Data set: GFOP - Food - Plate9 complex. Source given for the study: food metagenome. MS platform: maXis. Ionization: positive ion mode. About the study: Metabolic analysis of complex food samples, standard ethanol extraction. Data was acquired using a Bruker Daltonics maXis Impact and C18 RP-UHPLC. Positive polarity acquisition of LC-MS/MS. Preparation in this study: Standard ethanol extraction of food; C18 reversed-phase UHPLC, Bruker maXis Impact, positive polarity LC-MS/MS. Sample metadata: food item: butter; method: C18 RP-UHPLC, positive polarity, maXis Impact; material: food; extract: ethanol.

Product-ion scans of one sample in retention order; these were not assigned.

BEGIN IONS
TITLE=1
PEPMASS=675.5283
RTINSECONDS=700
293.214 121
294.218 23
295.230 16
321.247 48
355.292 31
381.307 19
383.323 61
384.326 22
419.285 80
420.288 23
421.300 21
447.316 19
549.498 15
565.493 18
587.474 90
588.478 33
589.487 23
675.529 999
END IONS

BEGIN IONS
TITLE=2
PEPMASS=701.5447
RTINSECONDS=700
293.215 116
294.219 21
319.231 25
321.245 9
381.306 18
383.327 10
397.303 11
409.338 27
410.345 14
419.285 79
420.286 19
473.331 12
585.460 16
591.507 8
613.494 56
614.494 24
699.526 72
701.544 999
END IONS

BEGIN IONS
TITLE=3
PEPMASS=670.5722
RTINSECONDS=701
293.214 351
321.248 309
355.290 422
356.297 133
381.309 306
383.323 999
384.327 202
397.305 212
419.285 255
549.498 227
565.490 336
566.495 141
587.476 362
667.113 106
667.462 606
667.799 605
668.135 461
668.466 225
END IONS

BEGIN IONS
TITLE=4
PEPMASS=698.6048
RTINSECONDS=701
265.261 109
271.234 209
293.215 999
294.217 101
319.231 233
381.305 214
383.326 194
397.302 385
398.307 180
409.338 720
410.343 217
419.285 628
420.290 101
473.332 98
591.506 363
592.510 137
613.491 548
614.493 200
END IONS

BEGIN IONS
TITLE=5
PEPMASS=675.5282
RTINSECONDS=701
184.077 38
293.215 120
294.218 23
295.230 34
321.247 109
322.250 28
355.292 77
381.308 47
383.323 130
419.282 39
421.298 39
447.316 48
549.497 37
567.509 27
587.477 92
588.478 38
589.491 51
675.528 999
END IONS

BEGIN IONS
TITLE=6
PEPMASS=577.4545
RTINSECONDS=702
127.114 51
155.147 92
183.179 28
327.256 33
355.292 124
356.292 36
377.275 67
378.276 22
383.325 157
384.326 45
405.307 86
406.308 34
411.356 150
412.353 51
433.340 55
439.390 27
575.423 25
577.453 999
END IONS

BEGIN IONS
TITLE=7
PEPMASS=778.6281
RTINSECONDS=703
101.072 30
102.076 31
123.056 44
184.078 74
264.282 34
778.627 999
END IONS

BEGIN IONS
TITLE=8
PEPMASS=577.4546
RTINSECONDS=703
127.116 35
155.146 54
211.212 25
327.260 148
328.265 40
349.243 50
355.291 87
356.294 26
383.322 116
384.326 50
405.308 49
411.355 128
412.358 44
433.338 55
439.387 94
440.386 34
461.370 52
577.454 999
END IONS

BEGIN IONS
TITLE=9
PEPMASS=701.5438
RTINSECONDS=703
293.213 126
294.218 16
295.231 32
319.230 67
321.246 27
381.308 54
382.311 23
409.338 109
419.283 48
421.302 23
575.513 37
576.514 16
591.512 17
613.488 67
614.489 32
615.507 34
699.528 35
701.544 999
END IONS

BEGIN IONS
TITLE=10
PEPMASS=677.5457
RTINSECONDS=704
123.058 71
184.077 105
293.214 74
295.228 46
321.245 84
323.257 28
355.293 39
381.303 51
383.326 60
409.340 34
419.286 42
447.314 36
449.334 28
587.473 60
589.493 42
590.493 33
675.528 999
677.543 872
END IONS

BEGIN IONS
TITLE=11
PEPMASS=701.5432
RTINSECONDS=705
293.214 53
295.229 16
319.232 95
320.232 19
321.238 19
381.312 27
383.323 59
409.341 77
410.341 16
419.283 38
421.299 25
445.303 61
585.456 18
613.488 63
614.494 32
615.508 31
699.531 18
701.545 999
END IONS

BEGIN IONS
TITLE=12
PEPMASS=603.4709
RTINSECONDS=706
99.081 24
127.113 35
265.260 37
299.228 119
300.230 38
321.212 80
322.216 26
327.262 48
349.242 27
409.340 26
437.374 109
438.376 60
459.351 57
460.361 24
465.400 152
466.408 63
487.388 62
603.470 999
END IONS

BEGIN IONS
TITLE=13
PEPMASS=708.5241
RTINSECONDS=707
409.338 70
439.209 62
440.212 37
495.276 525
496.277 137
551.337 821
552.340 207
553.344 58
607.333 45
607.402 999
608.405 341
609.407 49
663.464 875
664.469 406
665.473 100
704.567 36
705.567 150
708.523 147
END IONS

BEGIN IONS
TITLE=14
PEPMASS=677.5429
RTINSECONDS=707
184.077 189
293.216 173
383.324 161
409.346 59
419.279 90
439.208 69
495.277 332
496.269 64
551.340 349
552.342 141
607.403 514
608.400 140
663.464 364
664.467 113
674.558 64
675.433 70
675.527 999
677.544 982
END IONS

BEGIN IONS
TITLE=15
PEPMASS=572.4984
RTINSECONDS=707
95.087 240
99.084 163
155.146 202
271.194 372
299.226 999
321.211 252
327.258 405
355.290 399
356.303 138
383.326 452
405.306 138
411.353 183
439.390 515
440.389 180
467.420 860
END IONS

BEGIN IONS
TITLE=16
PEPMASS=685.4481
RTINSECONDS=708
132.105 6
496.278 6
497.282 8
552.340 6
553.346 11
609.405 10
665.472 7
685.449 999
END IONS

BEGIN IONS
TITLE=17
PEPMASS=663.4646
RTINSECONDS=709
327.086 12
363.178 21
383.150 49
439.213 291
440.216 69
441.224 13
495.275 999
496.279 341
497.284 57
551.255 17
551.339 682
552.340 324
553.348 49
607.400 497
608.404 254
609.409 34
661.545 42
663.464 212
END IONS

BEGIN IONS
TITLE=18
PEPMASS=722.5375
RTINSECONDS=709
60.084 53
439.210 90
495.276 574
496.280 140
497.282 22
551.338 576
552.343 223
553.350 52
607.403 603
608.405 244
609.407 48
663.467 444
664.472 187
665.474 43
685.448 999
686.451 253
687.452 18
703.457 18
END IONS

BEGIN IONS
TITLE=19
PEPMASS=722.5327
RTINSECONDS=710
60.084 95
409.336 62
439.207 125
495.275 605
496.278 164
497.280 51
551.340 959
552.341 320
553.344 39
607.403 888
608.407 393
609.415 46
663.368 51
663.467 663
664.465 350
665.473 83
685.448 999
686.453 319
END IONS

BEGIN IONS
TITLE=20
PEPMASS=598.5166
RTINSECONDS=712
137.135 109
155.148 273
299.228 999
300.234 157
310.320 93
321.214 83
353.271 106
355.291 83
409.341 488
410.339 129
493.432 404
494.430 100
595.396 102
END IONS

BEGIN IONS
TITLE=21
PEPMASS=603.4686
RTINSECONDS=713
95.088 14
121.096 14
155.146 28
299.226 146
300.228 44
321.210 56
322.215 16
353.278 20
355.295 16
409.340 88
410.342 25
431.321 42
493.433 109
494.438 49
495.443 21
515.415 82
516.418 26
603.469 999
END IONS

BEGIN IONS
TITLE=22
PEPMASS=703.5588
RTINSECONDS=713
123.059 40
291.200 27
293.212 80
319.230 76
321.242 47
383.323 57
384.329 21
409.337 96
445.300 38
447.315 33
448.308 24
613.499 47
615.510 24
616.513 20
701.442 20
701.545 762
701.815 44
703.557 999
END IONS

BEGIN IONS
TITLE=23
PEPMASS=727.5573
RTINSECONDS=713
123.059 31
265.259 26
319.230 139
320.233 39
321.247 74
407.321 63
408.327 27
409.341 104
410.344 35
445.301 83
446.300 25
601.528 35
639.511 49
640.511 29
641.520 24
685.439 96
686.445 30
727.560 999
END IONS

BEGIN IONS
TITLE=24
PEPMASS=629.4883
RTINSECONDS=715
183.176 19
263.248 20
303.229 13
327.259 101
328.264 44
349.241 60
407.324 56
408.335 28
409.345 14
429.307 52
431.325 12
513.407 15
519.446 98
520.458 45
541.432 32
542.441 21
563.474 33
629.486 999
END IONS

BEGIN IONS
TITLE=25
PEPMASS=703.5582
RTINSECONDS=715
293.215 107
294.217 18
319.231 70
321.247 51
383.321 45
407.321 21
409.337 35
419.282 19
420.286 17
445.301 27
447.315 46
613.493 42
614.498 17
615.507 30
641.518 17
701.543 994
701.825 26
703.559 999
END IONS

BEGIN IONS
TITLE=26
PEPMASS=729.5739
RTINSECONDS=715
123.059 35
319.230 107
321.246 80
409.336 56
431.323 34
445.300 59
447.318 82
448.322 23
619.547 27
639.511 25
641.527 64
685.451 89
686.450 24
687.455 23
727.479 71
727.560 777
727.982 48
729.573 999
END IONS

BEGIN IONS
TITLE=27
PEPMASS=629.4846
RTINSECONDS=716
95.087 15
183.179 22
325.247 25
327.258 108
328.266 20
349.235 38
407.323 64
408.323 16
429.306 28
431.321 18
519.452 91
520.441 19
521.447 18
541.429 71
542.446 19
563.468 22
629.485 999
END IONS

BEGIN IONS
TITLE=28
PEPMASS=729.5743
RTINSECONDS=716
123.058 38
265.258 24
317.215 38
319.231 126
320.239 24
321.248 60
409.337 65
410.337 20
445.299 50
447.314 72
612.464 21
639.507 38
641.522 73
642.523 20
685.448 55
686.451 32
727.560 901
729.573 999
END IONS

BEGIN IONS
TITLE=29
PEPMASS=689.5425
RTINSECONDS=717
321.247 63
369.309 53
447.320 49
581.510 31
601.489 87
603.508 38
671.117 31
686.128 60
686.458 288
686.811 414
687.146 600
687.474 309
687.738 33
687.823 143
689.543 999
END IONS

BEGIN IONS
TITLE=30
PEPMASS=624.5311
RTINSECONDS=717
183.179 12
311.956 12
325.241 11
327.260 37
331.964 25
351.968 13
393.978 32
407.329 18
413.987 25
455.994 30
476.004 29
477.996 54
519.443 21
540.020 101
541.021 26
558.024 32
622.038 999
END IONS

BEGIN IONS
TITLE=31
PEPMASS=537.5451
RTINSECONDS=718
254.253 11
281.300 120
282.285 999
283.289 271
284.295 15
299.311 195
300.315 57
310.316 22
535.334 25
537.540 48
END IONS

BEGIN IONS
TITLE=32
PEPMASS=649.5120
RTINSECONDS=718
95.087 25
123.120 24
155.070 82
183.176 22
299.225 61
327.262 35
355.292 76
393.268 65
394.274 24
421.298 43
422.299 23
449.332 32
495.450 184
496.455 57
517.433 109
518.433 61
647.499 65
649.510 999
END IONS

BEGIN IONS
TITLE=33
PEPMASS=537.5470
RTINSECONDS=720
254.254 15
281.301 136
282.285 999
283.289 235
284.296 26
299.312 190
300.313 61
310.319 20
535.333 15
537.547 24
END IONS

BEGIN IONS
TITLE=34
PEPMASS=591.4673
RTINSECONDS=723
349.245 67
397.333 54
453.411 52
481.436 94
589.433 82
589.493 499
591.471 999
END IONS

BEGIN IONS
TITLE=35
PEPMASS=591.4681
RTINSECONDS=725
99.081 67
155.148 66
165.168 52
285.205 48
313.230 55
327.256 68
369.305 96
397.343 47
453.400 79
588.537 134
589.400 61
589.492 436
591.468 999
END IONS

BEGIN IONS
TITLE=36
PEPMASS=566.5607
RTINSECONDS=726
224.239 30
236.242 243
237.245 37
252.273 144
253.277 18
254.253 26
255.258 10
264.273 999
265.276 234
266.280 21
282.283 163
283.288 25
284.296 31
292.312 10
530.539 12
548.548 39
549.554 27
END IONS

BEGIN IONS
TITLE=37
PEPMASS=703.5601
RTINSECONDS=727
293.215 79
319.228 17
321.248 59
383.327 38
411.344 21
447.316 21
475.344 34
503.375 18
531.406 22
559.445 26
565.487 15
576.525 18
587.458 39
588.471 48
607.386 15
700.531 55
701.540 152
703.558 999
END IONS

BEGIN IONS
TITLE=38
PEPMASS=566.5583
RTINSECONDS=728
224.242 29
236.241 311
237.243 40
252.274 151
253.273 16
254.254 79
264.274 999
265.229 13
265.277 238
266.279 14
282.283 187
283.288 67
284.305 23
530.535 36
531.542 14
548.547 56
549.549 32
564.620 13
END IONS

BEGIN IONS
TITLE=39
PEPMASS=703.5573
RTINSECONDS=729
184.074 14
293.214 78
321.246 77
383.320 30
405.305 17
407.326 16
411.352 46
425.326 17
433.338 20
447.315 78
503.392 12
531.411 14
587.472 39
588.474 15
615.513 12
700.510 13
701.541 65
703.558 999
END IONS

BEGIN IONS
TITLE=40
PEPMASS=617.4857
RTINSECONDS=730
236.243 180
237.243 39
313.243 95
314.251 41
327.260 37
335.222 49
353.275 36
409.345 37
431.326 56
507.455 138
529.429 54
540.018 145
558.022 57
614.550 42
615.505 104
617.486 999
END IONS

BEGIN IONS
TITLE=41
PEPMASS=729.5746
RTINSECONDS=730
293.215 62
294.216 20
319.228 20
321.246 55
409.340 23
410.338 14
425.336 29
437.367 21
447.315 80
448.319 31
613.485 45
614.497 23
641.526 15
685.445 35
726.532 14
727.477 23
727.560 128
729.574 999
END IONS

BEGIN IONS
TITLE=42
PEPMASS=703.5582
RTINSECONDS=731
293.215 41
295.229 13
321.245 127
322.247 28
383.321 54
384.324 15
405.303 15
411.355 24
447.316 87
448.320 24
549.492 12
587.476 27
588.478 12
593.525 14
615.507 59
616.509 28
701.545 36
703.559 999
END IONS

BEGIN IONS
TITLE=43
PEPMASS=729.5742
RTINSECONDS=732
293.215 80
317.219 16
319.226 24
321.244 78
322.252 13
409.339 18
425.335 18
437.371 25
447.315 79
448.317 26
613.487 40
614.490 12
641.521 34
642.520 13
685.452 15
726.557 10
727.558 85
729.574 999
END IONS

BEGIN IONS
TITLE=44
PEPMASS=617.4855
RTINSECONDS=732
236.242 146
393.991 64
409.337 64
477.999 94
507.448 99
540.018 112
558.023 64
614.563 119
615.505 195
615.584 66
617.483 999
END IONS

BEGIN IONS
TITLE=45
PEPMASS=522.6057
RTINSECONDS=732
256.271 52
268.305 373
269.307 40
286.320 43
506.543 65
507.539 36
522.607 999
END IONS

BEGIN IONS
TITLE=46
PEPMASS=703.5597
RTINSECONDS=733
293.217 41
321.245 133
322.252 21
383.321 58
409.334 25
411.353 50
419.282 23
425.332 16
447.314 70
448.319 23
449.330 20
587.475 24
589.490 25
615.507 67
616.508 21
617.518 16
701.544 83
703.559 999
END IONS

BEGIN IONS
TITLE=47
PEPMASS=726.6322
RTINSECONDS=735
265.259 148
293.215 266
319.230 688
321.247 760
322.251 143
409.338 999
410.342 253
411.356 421
425.333 364
437.371 395
447.317 601
575.513 176
591.510 190
613.496 197
619.539 246
641.520 458
642.528 151
685.452 155
END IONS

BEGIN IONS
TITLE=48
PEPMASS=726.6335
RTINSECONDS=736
109.105 152
265.256 183
293.214 190
299.262 132
319.228 642
320.231 153
321.247 771
409.338 999
410.340 231
411.355 492
425.332 330
437.373 369
447.313 536
473.330 309
591.505 149
613.489 455
619.538 153
641.527 273
END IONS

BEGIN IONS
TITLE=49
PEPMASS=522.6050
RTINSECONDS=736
256.266 36
268.304 135
284.304 26
506.535 57
522.605 999
END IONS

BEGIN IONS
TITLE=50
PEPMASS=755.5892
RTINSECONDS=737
319.232 86
321.247 22
437.371 24
473.330 45
475.337 38
639.507 59
640.507 22
753.471 19
753.572 49
755.590 999
END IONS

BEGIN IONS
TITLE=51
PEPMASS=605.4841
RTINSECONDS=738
155.146 69
327.251 34
355.289 64
383.323 50
405.307 36
411.354 104
412.356 47
433.336 69
434.340 37
439.375 82
461.366 46
467.417 34
603.431 39
603.508 101
605.484 999
END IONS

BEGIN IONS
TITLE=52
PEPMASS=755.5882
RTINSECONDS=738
319.229 125
320.236 34
321.238 36
437.375 60
438.369 18
459.357 21
473.325 46
474.335 32
475.348 33
477.358 21
639.505 69
640.498 21
753.575 40
755.589 999
END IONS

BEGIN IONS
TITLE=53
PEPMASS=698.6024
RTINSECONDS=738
95.090 142
293.215 227
321.244 519
381.306 233
383.323 999
384.326 304
397.302 155
409.337 369
410.335 257
411.353 620
425.330 332
437.371 170
447.313 210
549.502 175
577.528 343
578.526 133
593.519 425
615.503 575
END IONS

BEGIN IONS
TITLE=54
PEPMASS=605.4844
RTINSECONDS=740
127.114 23
155.147 86
183.180 20
327.262 31
355.292 77
377.274 46
383.320 91
384.338 21
405.303 43
411.353 193
412.356 38
433.334 47
434.340 21
439.388 116
440.390 19
461.366 54
462.367 20
605.483 999
END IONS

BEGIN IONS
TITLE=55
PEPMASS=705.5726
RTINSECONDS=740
293.214 42
321.245 84
322.249 22
323.259 38
383.320 51
384.328 17
409.342 22
411.351 27
421.301 17
447.312 22
449.333 41
450.337 18
615.506 34
616.509 22
617.513 27
618.526 18
703.559 640
705.573 999
END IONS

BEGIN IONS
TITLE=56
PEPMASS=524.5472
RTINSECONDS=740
240.274 34
256.268 273
257.273 47
268.214 21
268.305 999
269.308 246
270.311 28
286.313 70
287.324 17
506.535 164
507.542 112
522.523 23
522.604 523
524.543 50
END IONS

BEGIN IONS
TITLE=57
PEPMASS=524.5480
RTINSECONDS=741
97.103 22
240.269 45
256.269 243
257.269 60
268.254 32
268.304 999
269.308 199
284.308 20
286.316 100
506.542 145
507.543 91
522.603 461
524.540 29
END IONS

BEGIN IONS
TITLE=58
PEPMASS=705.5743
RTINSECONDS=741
123.059 63
293.215 55
321.248 148
323.262 45
383.325 90
409.339 56
411.352 41
421.295 39
427.347 26
447.315 75
449.331 69
595.535 26
603.539 42
615.505 50
616.506 40
617.521 52
703.557 817
705.572 999
END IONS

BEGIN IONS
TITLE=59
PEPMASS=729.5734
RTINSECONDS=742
265.256 29
319.230 83
320.231 27
321.244 82
323.258 25
409.337 113
410.339 45
437.368 42
447.318 42
449.332 28
473.327 26
603.540 23
615.500 23
641.535 34
642.518 28
727.499 30
727.556 25
729.573 999
END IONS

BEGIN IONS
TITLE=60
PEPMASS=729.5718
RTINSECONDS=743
319.230 65
321.245 85
409.340 75
410.341 64
411.351 49
445.294 35
449.333 38
641.514 44
727.478 32
727.988 39
729.576 999
END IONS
